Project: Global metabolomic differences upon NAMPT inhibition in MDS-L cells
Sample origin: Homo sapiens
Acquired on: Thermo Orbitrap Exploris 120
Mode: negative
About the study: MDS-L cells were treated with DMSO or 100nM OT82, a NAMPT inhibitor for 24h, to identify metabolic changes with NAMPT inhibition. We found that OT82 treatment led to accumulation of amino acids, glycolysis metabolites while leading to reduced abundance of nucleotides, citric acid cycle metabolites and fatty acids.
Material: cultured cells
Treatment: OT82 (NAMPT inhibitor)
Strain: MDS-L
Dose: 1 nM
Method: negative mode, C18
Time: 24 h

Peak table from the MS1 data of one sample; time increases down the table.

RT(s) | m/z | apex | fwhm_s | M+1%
117 | 271.192 | 2.0e5 | 2 | -
117 | 297.171 | 5.7e4 | 2 | -
117 | 471.224 | 5.6e4 | 7 | -
117 | 169.087 | 1.2e5 | 5 | -
117 | 355.176 | 9.6e4 | 11 | -
117 | 208.105 | 7.6e4 | 10 | -
117 | 522.284 | 6.6e4 | 1 | -
117 | 405.213 | 5.8e4 | 9 | -
117 | 165.092 | 5.4e4 | 4 | -
117 | 187.061 | 4.4e4 | 3 | -
117 | 118.970 | 4.4e4 | 2 | -
117 | 168.030 | 2.2e5 | 4 | -
117 | 413.182 | 7.8e4 | 11 | -
117 | 414.296 | 5.2e4 | 3 | -
117 | 80.002 | 4.2e4 | 2 | -
117 | 147.019 | 3.8e4 | 2 | -
118 | 339.145 | 2.0e5 | 3 | -
118 | 478.294 | 1.8e5 | 3 | -
118 | 136.863 | 1.4e5 | 4 | -
118 | 208.109 | 1.1e5 | 12 | -
118 | 277.181 | 8.1e4 | 2 | -
118 | 410.162 | 7.8e4 | 1 | -
118 | 457.236 | 7.2e4 | 2 | -
118 | 602.347 | 6.8e4 | 2 | -
118 | 427.197 | 6.3e4 | 8 | -
118 | 213.077 | 4.5e4 | 3 | -
118 | 329.197 | 4.0e4 | 4 | -
118 | 393.172 | 3.5e5 | 3 | -
118 | 421.227 | 2.9e5 | 1 | -
118 | 407.187 | 2.4e5 | 3 | 27
118 | 383.143 | 2.2e5 | 2 | -
118 | 480.310 | 1.7e5 | 6 | -
118 | 337.184 | 1.2e5 | 2 | -
118 | 345.192 | 8.8e4 | 11 | -
118 | 473.239 | 7.1e4 | 8 | -
118 | 183.103 | 6.3e4 | 3 | -
118 | 301.202 | 6.0e4 | 4 | -
118 | 162.104 | 5.6e4 | 3 | -
118 | 339.181 | 5.4e4 | 6 | -
118 | 475.175 | 5.0e4 | 4 | -
118 | 323.190 | 1.8e5 | 1 | -
118 | 150.002 | 1.7e5 | 3 | -
118 | 155.108 | 1.3e5 | 2 | -
118 | 273.075 | 1.2e5 | 8 | -
118 | 502.294 | 4.3e4 | 2 | -
118 | 501.270 | 4.2e4 | 1 | -
118 | 331.213 | 4.1e4 | 2 | -
118 | 362.109 | 3.9e4 | 3 | -
118 | 211.095 | 3.5e5 | 1 | -
118 | 441.253 | 2.8e5 | 2 | 19
118 | 305.215 | 2.5e5 | 2 | -
118 | 485.279 | 1.6e5 | 2 | -
118 | 449.312 | 8.9e4 | 2 | -
118 | 385.140 | 8.6e4 | 1 | -
118 | 311.150 | 8.6e4 | 2 | -
118 | 169.834 | 8.2e4 | 6 | -
118 | 273.171 | 6.8e4 | 2 | -
118 | 279.124 | 6.2e4 | 2 | -
118 | 255.087 | 4.9e4 | 1 | -
118 | 99.020 | 4.3e4 | 2 | -
118 | 376.125 | 4.2e4 | 3 | -
119 | 580.362 | 1.0e5 | 5 | -
119 | 399.203 | 8.6e4 | 10 | -
119 | 529.305 | 8.5e4 | 1 | -
119 | 497.129 | 8.5e4 | 12 | -
119 | 573.330 | 7.5e4 | 2 | -
119 | 463.291 | 6.9e4 | 2 | -
119 | 419.229 | 6.4e4 | 14 | -
119 | 323.150 | 5.8e4 | 5 | -
119 | 449.276 | 5.4e4 | 1 | -
119 | 191.108 | 5.3e4 | 1 | -
119 | 367.222 | 4.7e4 | 1 | -
119 | 481.313 | 4.7e4 | 2 | -
119 | 383.208 | 3.9e4 | 3 | -
119 | 128.005 | 6.6e4 | 21 | -
119 | 281.139 | 6.6e4 | 9 | -
119 | 371.084 | 6.2e4 | 7 | -
119 | 177.077 | 5.5e4 | 2 | -
119 | 201.906 | 4.5e4 | 4 | -
119 | 599.320 | 3.0e5 | 2 | 32
119 | 653.301 | 1.4e5 | 2 | -
119 | 421.203 | 1.2e5 | 2 | -
119 | 463.766 | 9.9e4 | 8 | -
119 | 415.234 | 9.8e4 | 9 | -
119 | 413.218 | 6.6e4 | 12 | -
119 | 236.105 | 6.2e4 | 1 | -
119 | 368.219 | 5.3e4 | 1 | -
119 | 411.203 | 4.6e4 | 4 | -
120 | 415.197 | 1.4e5 | 4 | -
120 | 397.158 | 1.1e5 | 2 | -
120 | 409.236 | 7.6e4 | 2 | -
120 | 384.175 | 5.5e4 | 3 | -
120 | 368.265 | 5.0e4 | 2 | -
120 | 425.071 | 4.0e4 | 3 | -
120 | 452.365 | 8.3e4 | 14 | -
120 | 776.544 | 4.6e4 | 3 | -
120 | 806.583 | 3.8e4 | 2 | -
120 | 422.328 | 3.1e5 | 13 | -
120 | 669.297 | 1.6e5 | 2 | 42
120 | 223.020 | 9.6e4 | 14 | -
120 | 291.160 | 8.7e4 | 3 | -
120 | 387.239 | 7.9e4 | 3 | -
120 | 369.192 | 6.0e4 | 11 | -
120 | 95.025 | 5.8e4 | 4 | -
120 | 452.278 | 5.6e4 | 2 | -
120 | 275.114 | 5.4e4 | 5 | -
120 | 197.082 | 5.2e4 | 2 | -
120 | 405.250 | 5.2e4 | 5 | -
120 | 487.255 | 4.7e4 | 3 | -
120 | 99.009 | 4.7e4 | 3 | -
120 | 395.239 | 4.0e4 | 4 | -
120 | 271.155 | 3.6e4 | 2 | -
120 | 214.833 | 1.9e5 | 8 | -
120 | 357.192 | 1.2e5 | 12 | -
120 | 435.252 | 1.1e5 | 2 | -
120 | 481.246 | 6.7e4 | 3 | -
120 | 227.794 | 5.8e4 | 8 | -
120 | 826.560 | 5.8e4 | 5 | -
120 | 441.213 | 4.8e4 | 6 | -
120 | 205.087 | 4.6e4 | 3 | -
120 | 447.224 | 4.5e4 | 3 | -
120 | 499.126 | 3.9e4 | 2 | -
121 | 152.035 | 1.5e5 | 3 | -
121 | 136.863 | 1.3e5 | 2 | -
121 | 524.299 | 1.1e5 | 2 | -
121 | 803.563 | 1.0e5 | 12 | -
121 | 175.076 | 9.0e4 | 3 | -
121 | 389.237 | 8.2e4 | 14 | -
121 | 433.152 | 5.3e4 | 2 | -
121 | 135.045 | 4.2e4 | 2 | -
121 | 223.798 | 3.6e5 | 9 | -
121 | 212.835 | 2.1e5 | 6 | -
121 | 353.215 | 1.5e5 | 3 | -
121 | 412.299 | 1.3e5 | 9 | -
121 | 528.310 | 8.7e4 | 3 | -
121 | 251.060 | 7.8e4 | 2 | -
121 | 355.212 | 5.9e4 | 3 | -
121 | 427.234 | 5.8e4 | 3 | -
121 | 158.127 | 4.9e4 | 1 | -
121 | 171.066 | 4.7e4 | 4 | -
121 | 267.124 | 4.4e4 | 2 | -
121 | 425.258 | 2.3e5 | 1 | -
121 | 321.211 | 2.0e5 | 2 | -
121 | 193.062 | 9.2e4 | 2 | -
121 | 122.025 | 5.5e4 | 2 | -
121 | 463.265 | 2.4e5 | 5 | -
121 | 426.315 | 1.2e5 | 13 | -
121 | 305.082 | 9.4e4 | 2 | -
121 | 191.071 | 7.6e4 | 4 | -
121 | 183.103 | 4.6e4 | 4 | -
121 | 869.610 | 4.4e4 | 2 | -
121 | 201.906 | 4.2e4 | 2 | -
122 | 482.756 | 1.2e5 | 4 | -
122 | 408.269 | 8.2e4 | 5 | -
122 | 782.497 | 7.5e4 | 5 | -
122 | 762.526 | 5.4e4 | 6 | -
122 | 471.224 | 4.5e4 | 1 | -
122 | 111.045 | 4.2e4 | 2 | -
122 | 225.796 | 2.1e5 | 6 | -
122 | 156.912 | 8.5e4 | 12 | -
122 | 395.247 | 8.2e4 | 2 | -
122 | 871.691 | 8.2e4 | 11 | -
122 | 146.035 | 7.7e4 | 74 | -
122 | 187.061 | 6.8e4 | 5 | -
122 | 216.830 | 6.7e4 | 4 | -
122 | 833.518 | 6.3e4 | 7 | -
122 | 182.955 | 6.3e4 | 7 | -
122 | 89.941 | 6.0e4 | 2 | -
122 | 501.111 | 5.0e4 | 5 | -
122 | 253.217 | 4.7e4 | 3 | -
122 | 852.612 | 4.1e4 | 2 | -
122 | 208.062 | 2.8e5 | 2 | -
122 | 513.310 | 6.6e4 | 1 | -
122 | 469.245 | 4.9e4 | 2 | -
122 | 769.535 | 4.9e4 | 4 | -
122 | 148.907 | 4.8e4 | 4 | -
122 | 174.887 | 4.3e4 | 4 | -
122 | 147.947 | 3.2e5 | 11 | -
122 | 149.945 | 1.5e5 | 10 | -
122 | 779.564 | 1.3e5 | 12 | -
122 | 180.957 | 1.1e5 | 13 | -
122 | 403.270 | 6.2e4 | 2 | -
122 | 273.171 | 5.7e4 | 1 | -
122 | 457.209 | 5.2e4 | 2 | -
122 | 330.292 | 4.6e4 | 3 | -
122 | 423.145 | 4.4e4 | 1 | -
123 | 329.233 | 2.5e5 | 2 | -
123 | 136.863 | 1.5e5 | 3 | -
123 | 177.056 | 1.0e5 | 3 | -
123 | 247.843 | 8.8e4 | 8 | -
123 | 333.156 | 6.2e4 | 5 | -
123 | 241.145 | 5.9e4 | 6 | -
123 | 470.286 | 5.8e4 | 5 | -
123 | 403.234 | 5.7e4 | 7 | -
123 | 345.228 | 4.6e4 | 4 | -
123 | 478.294 | 1.9e5 | 3 | -
123 | 482.255 | 1.8e5 | 4 | -
123 | 297.047 | 1.3e5 | 2 | -
123 | 245.845 | 9.8e4 | 8 | -
123 | 883.534 | 9.1e4 | 8 | -
123 | 325.166 | 7.4e4 | 6 | -
123 | 329.197 | 5.9e4 | 4 | -
123 | 229.181 | 3.2e5 | 2 | 16
123 | 437.347 | 2.4e5 | 15 | -
123 | 457.246 | 9.1e4 | 6 | -
123 | 850.560 | 8.9e4 | 14 | -
123 | 297.244 | 5.5e4 | 3 | -
123 | 417.249 | 5.2e4 | 2 | -
123 | 312.823 | 5.1e4 | 3 | -
123 | 758.918 | 5.1e4 | 2 | -
123 | 383.208 | 5.0e4 | 6 | -
123 | 275.150 | 4.5e4 | 2 | -
123 | 776.544 | 4.3e4 | 2 | -
124 | 215.051 | 1.8e5 | 2 | -
124 | 271.192 | 1.0e5 | 3 | -
124 | 787.532 | 9.3e4 | 9 | -
124 | 792.532 | 6.0e4 | 2 | -
124 | 373.223 | 5.4e4 | 14 | -
124 | 899.505 | 5.2e4 | 2 | -
124 | 411.202 | 3.6e4 | 2 | -
124 | 293.175 | 3.2e5 | 2 | 21
124 | 865.579 | 1.5e5 | 9 | -
124 | 790.560 | 1.5e5 | 10 | -
124 | 103.957 | 1.2e5 | 11 | -
124 | 347.094 | 1.0e5 | 15 | -
124 | 205.087 | 1.0e5 | 2 | -
124 | 483.261 | 7.6e4 | 7 | -
124 | 122.025 | 6.5e4 | 2 | -
124 | 135.044 | 5.3e4 | 3 | -
124 | 219.103 | 4.6e4 | 2 | -
124 | 305.176 | 2.7e5 | 2 | 17
124 | 802.560 | 1.8e5 | 11 | -
124 | 844.607 | 1.5e5 | 12 | -
124 | 838.560 | 1.4e5 | 11 | -
124 | 842.592 | 1.2e5 | 10 | 63
124 | 811.532 | 1.1e5 | 11 | -
124 | 236.879 | 7.3e4 | 9 | -
124 | 315.218 | 6.2e4 | 4 | -
124 | 285.171 | 5.3e4 | 4 | -
124 | 179.071 | 5.0e4 | 2 | -
124 | 804.576 | 3.1e5 | 13 | -
124 | 189.092 | 1.9e5 | 3 | -
124 | 761.517 | 1.5e5 | 12 | -
124 | 166.051 | 1.5e5 | 3 | -
124 | 761.581 | 1.0e5 | 11 | 71
124 | 185.155 | 6.7e4 | 5 | -
124 | 169.834 | 5.6e4 | 4 | -
124 | 95.025 | 5.6e4 | 3 | -
124 | 325.202 | 5.3e4 | 4 | -
124 | 165.092 | 5.2e4 | 3 | -
124 | 105.955 | 5.0e4 | 5 | -
124 | 281.176 | 4.7e4 | 2 | -
125 | 462.257 | 3.5e5 | 3 | 65
125 | 193.087 | 1.5e5 | 2 | -
125 | 423.331 | 1.0e5 | 14 | -
125 | 357.228 | 9.5e4 | 7 | -
125 | 237.150 | 8.8e4 | 3 | -
125 | 387.286 | 8.8e4 | 2 | -
125 | 399.239 | 7.2e4 | 3 | -
125 | 365.088 | 6.8e4 | 3 | -
125 | 253.145 | 6.4e4 | 7 | -
125 | 851.564 | 6.3e4 | 7 | -
125 | 405.213 | 5.6e4 | 3 | -
125 | 390.276 | 5.6e4 | 2 | -
125 | 389.182 | 5.4e4 | 2 | -
125 | 332.676 | 4.8e4 | 1 | -
125 | 289.129 | 4.7e4 | 6 | -
125 | 521.220 | 4.6e4 | 3 | -
125 | 401.302 | 3.3e5 | 2 | 25
125 | 864.576 | 2.7e5 | 11 | -
125 | 794.582 | 1.2e5 | 13 | -
125 | 137.036 | 4.9e4 | 9 | -
125 | 860.538 | 4.4e4 | 2 | -
125 | 136.863 | 1.2e5 | 2 | -
125 | 371.226 | 8.7e4 | 18 | -
125 | 758.417 | 7.4e4 | 11 | -
125 | 585.328 | 6.8e4 | 2 | -
125 | 503.108 | 5.3e4 | 11 | -
125 | 869.675 | 5.3e4 | 3 | -
125 | 199.170 | 4.3e4 | 2 | -
125 | 229.145 | 2.2e5 | 2 | -
125 | 283.191 | 1.6e5 | 6 | -
125 | 287.223 | 9.8e4 | 5 | -
125 | 197.118 | 7.1e4 | 4 | -
125 | 99.009 | 7.1e4 | 5 | -
125 | 118.016 | 6.7e4 | 9 | -
125 | 319.177 | 5.8e4 | 8 | -
125 | 872.694 | 4.8e4 | 2 | -
126 | 834.529 | 2.4e5 | 11 | -
126 | 177.092 | 1.4e5 | 4 | -
126 | 909.550 | 1.1e5 | 7 | 64
126 | 845.610 | 9.4e4 | 12 | -
126 | 859.533 | 8.0e4 | 8 | -
126 | 346.177 | 7.0e4 | 2 | -
126 | 122.025 | 5.7e4 | 2 | -
126 | 397.226 | 5.3e4 | 3 | -
126 | 810.529 | 2.4e5 | 10 | -
126 | 786.529 | 2.0e5 | 8 | -
126 | 445.138 | 1.0e5 | 12 | -
126 | 757.915 | 9.2e4 | 7 | -
126 | 497.168 | 9.1e4 | 11 | -
126 | 212.075 | 9.1e4 | 1 | -
126 | 445.186 | 8.9e4 | 1 | -
126 | 128.035 | 7.4e4 | 48 | -
126 | 444.198 | 6.9e4 | 5 | -
126 | 225.113 | 6.4e4 | 2 | -
126 | 269.139 | 5.7e4 | 3 | -
126 | 377.201 | 1.5e5 | 1 | -
126 | 814.560 | 1.2e5 | 8 | -
126 | 332.174 | 9.7e4 | 6 | -
126 | 478.390 | 8.9e4 | 11 | -
126 | 869.611 | 6.9e4 | 4 | -
126 | 774.529 | 6.5e4 | 11 | -
126 | 339.181 | 6.1e4 | 8 | -
126 | 373.223 | 6.1e4 | 3 | -
126 | 134.035 | 5.9e4 | 7 | -
126 | 168.989 | 5.7e4 | 3 | -
126 | 431.177 | 5.3e4 | 2 | -
126 | 129.092 | 4.8e4 | 4 | -
126 | 429.333 | 4.6e4 | 6 | -
127 | 352.202 | 2.6e5 | 6 | -
127 | 836.544 | 2.2e5 | 12 | 49
127 | 805.580 | 1.9e5 | 13 | -
127 | 840.576 | 1.1e5 | 9 | 71
127 | 813.548 | 1.0e5 | 6 | -
127 | 180.067 | 9.7e4 | 3 | -
127 | 611.330 | 7.1e4 | 2 | -
127 | 369.051 | 6.9e4 | 1 | -
127 | 802.597 | 6.0e4 | 10 | -
127 | 330.292 | 4.3e4 | 2 | -
127 | 253.217 | 4.2e4 | 1 | -
127 | 295.086 | 4.1e4 | 3 | -
127 | 778.561 | 2.9e5 | 12 | -
127 | 191.108 | 2.5e5 | 3 | -
127 | 395.242 | 1.2e5 | 2 | -
127 | 255.088 | 7.0e4 | 6 | -
127 | 528.273 | 6.8e4 | 5 | -
127 | 227.092 | 6.4e4 | 7 | -
127 | 732.482 | 6.3e4 | 9 | -
127 | 343.231 | 6.1e4 | 6 | -
127 | 285.134 | 5.9e4 | 3 | -
127 | 770.529 | 5.6e4 | 2 | -
127 | 117.929 | 3.7e5 | 16 | -
127 | 263.060 | 3.3e5 | 2 | -
127 | 357.247 | 2.6e5 | 12 | 21
127 | 287.186 | 2.0e5 | 2 | -
127 | 436.283 | 1.5e5 | 4 | -
127 | 251.060 | 1.4e5 | 2 | -
127 | 868.607 | 9.8e4 | 10 | -
127 | 137.036 | 5.2e4 | 3 | -
127 | 359.120 | 4.6e4 | 2 | -
127 | 195.139 | 1.5e5 | 2 | -
127 | 768.532 | 1.2e5 | 11 | -
127 | 136.863 | 1.0e5 | 1 | -
127 | 521.397 | 6.9e4 | 3 | -
127 | 145.051 | 4.4e4 | 2 | -
128 | 203.108 | 1.7e5 | 3 | -
128 | 227.202 | 1.0e5 | 12 | -
128 | 301.202 | 6.4e4 | 5 | -
128 | 94.925 | 5.8e4 | 2 | -
128 | 333.207 | 5.3e4 | 2 | -
128 | 223.134 | 2.2e5 | 2 | -
128 | 812.546 | 1.7e5 | 8 | -
128 | 503.163 | 1.4e5 | 12 | -
128 | 341.233 | 1.3e5 | 3 | -
128 | 794.548 | 1.1e5 | 10 | -
128 | 765.527 | 1.1e5 | 11 | -
128 | 475.197 | 1.1e5 | 2 | -
128 | 211.127 | 9.9e4 | 19 | -
128 | 213.077 | 6.2e4 | 9 | -
128 | 459.260 | 6.0e4 | 10 | -
128 | 404.328 | 5.8e4 | 6 | -
128 | 295.192 | 5.7e4 | 2 | -
128 | 393.312 | 5.3e4 | 5 | -
128 | 167.837 | 3.8e4 | 1 | -
128 | 738.508 | 1.6e5 | 9 | -
128 | 136.863 | 1.3e5 | 1 | -
128 | 416.022 | 1.1e5 | 1 | -
128 | 489.213 | 1.7e5 | 4 | -
128 | 249.150 | 1.7e5 | 2 | -
128 | 122.025 | 7.6e4 | 4 | -
128 | 428.312 | 5.5e4 | 2 | -
128 | 118.016 | 5.3e4 | 2 | -
129 | 169.123 | 1.8e5 | 5 | -
129 | 219.103 | 1.7e5 | 2 | -
129 | 199.098 | 7.4e4 | 3 | -
129 | 285.207 | 3.2e5 | 2 | 19
129 | 448.175 | 3.2e5 | 1 | -
129 | 371.244 | 1.8e5 | 2 | -
129 | 407.283 | 1.4e5 | 8 | -
129 | 795.551 | 1.1e5 | 15 | -
129 | 889.572 | 1.1e5 | 5 | -
129 | 720.497 | 8.6e4 | 14 | -
129 | 654.360 | 6.2e4 | 2 | -
129 | 392.292 | 6.2e4 | 5 | -
129 | 267.197 | 5.8e4 | 2 | -
129 | 285.171 | 5.7e4 | 4 | -
129 | 469.282 | 3.6e5 | 18 | -
129 | 357.123 | 3.4e5 | 13 | 22
129 | 565.396 | 1.7e5 | 2 | -
